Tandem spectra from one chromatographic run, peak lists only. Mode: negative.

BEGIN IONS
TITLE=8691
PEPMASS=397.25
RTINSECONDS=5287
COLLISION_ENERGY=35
379.98 14
379.10 25
353.12 6
352.30 5
343.30 32
331.05 4
325.44 9
251.17 100
END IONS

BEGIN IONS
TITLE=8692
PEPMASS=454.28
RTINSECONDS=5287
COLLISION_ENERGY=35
436.28 5
408.33 100
END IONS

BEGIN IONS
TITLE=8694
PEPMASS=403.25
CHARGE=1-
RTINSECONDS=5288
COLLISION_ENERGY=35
387.33 44
386.17 8
385.23 100
383.21 4
367.33 9
364.97 4
359.90 11
359.02 19
357.12 46
339.37 57
335.14 5
328.56 4
289.09 4
259.61 6
END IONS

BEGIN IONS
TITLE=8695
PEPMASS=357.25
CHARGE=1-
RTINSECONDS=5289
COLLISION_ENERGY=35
341.25 16
339.30 100
323.35 9
313.39 6
299.39 9
297.36 6
285.16 7
271.02 6
257.31 6
229.17 7
END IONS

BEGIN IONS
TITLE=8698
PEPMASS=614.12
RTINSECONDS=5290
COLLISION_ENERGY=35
597.10 48
596.40 100
595.48 88
577.34 18
570.24 24
569.31 37
568.39 19
567.74 79
559.11 16
553.48 35
551.26 22
546.63 12
545.81 39
483.89 25
459.15 18
418.01 16
410.24 19
402.51 17
369.30 15
342.23 18
315.15 17
221.24 14
END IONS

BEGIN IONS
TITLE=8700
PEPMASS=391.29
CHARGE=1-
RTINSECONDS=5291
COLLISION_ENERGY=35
375.26 6
374.28 4
373.48 34
372.81 4
345.17 100
337.25 8
327.36 21
END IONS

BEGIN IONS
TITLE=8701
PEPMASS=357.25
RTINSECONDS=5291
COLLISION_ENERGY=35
341.39 21
339.32 100
323.43 10
299.36 5
297.27 6
187.05 5
END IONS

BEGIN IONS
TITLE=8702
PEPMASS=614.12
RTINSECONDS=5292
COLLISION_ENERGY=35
605.58 31
597.28 16
596.08 21
590.78 39
578.39 21
577.37 43
570.56 32
569.01 69
568.31 36
567.00 30
565.26 33
553.30 48
527.50 57
526.24 67
523.43 34
506.62 36
469.31 45
467.26 100
462.27 16
353.62 57
292.23 58
240.95 27
END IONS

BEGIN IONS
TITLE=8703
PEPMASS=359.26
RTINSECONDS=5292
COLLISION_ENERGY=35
343.33 4
341.32 100
END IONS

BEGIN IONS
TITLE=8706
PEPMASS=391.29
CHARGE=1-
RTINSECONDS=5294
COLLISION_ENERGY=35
374.34 5
373.29 34
345.29 100
337.21 5
327.40 18
END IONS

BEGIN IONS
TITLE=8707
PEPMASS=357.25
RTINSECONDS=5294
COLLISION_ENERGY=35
341.44 15
339.23 100
323.40 7
311.27 4
299.34 7
297.40 5
285.19 5
271.19 5
229.19 5
186.94 6
185.20 4
END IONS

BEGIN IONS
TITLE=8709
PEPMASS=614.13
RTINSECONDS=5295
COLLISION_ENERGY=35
613.75 7
596.48 61
595.46 41
594.26 8
579.13 19
576.53 16
570.08 29
569.40 23
568.35 39
567.57 100
554.59 21
551.11 20
546.04 9
541.62 9
517.03 6
474.36 9
464.30 10
447.02 7
439.34 7
285.18 9
246.87 6
231.02 6
END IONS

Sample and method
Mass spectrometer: LTQ-FT (Thermo Fisher Scientific)
Sample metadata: a blank or control run
Title: LC-MS analysis of parsley
Repository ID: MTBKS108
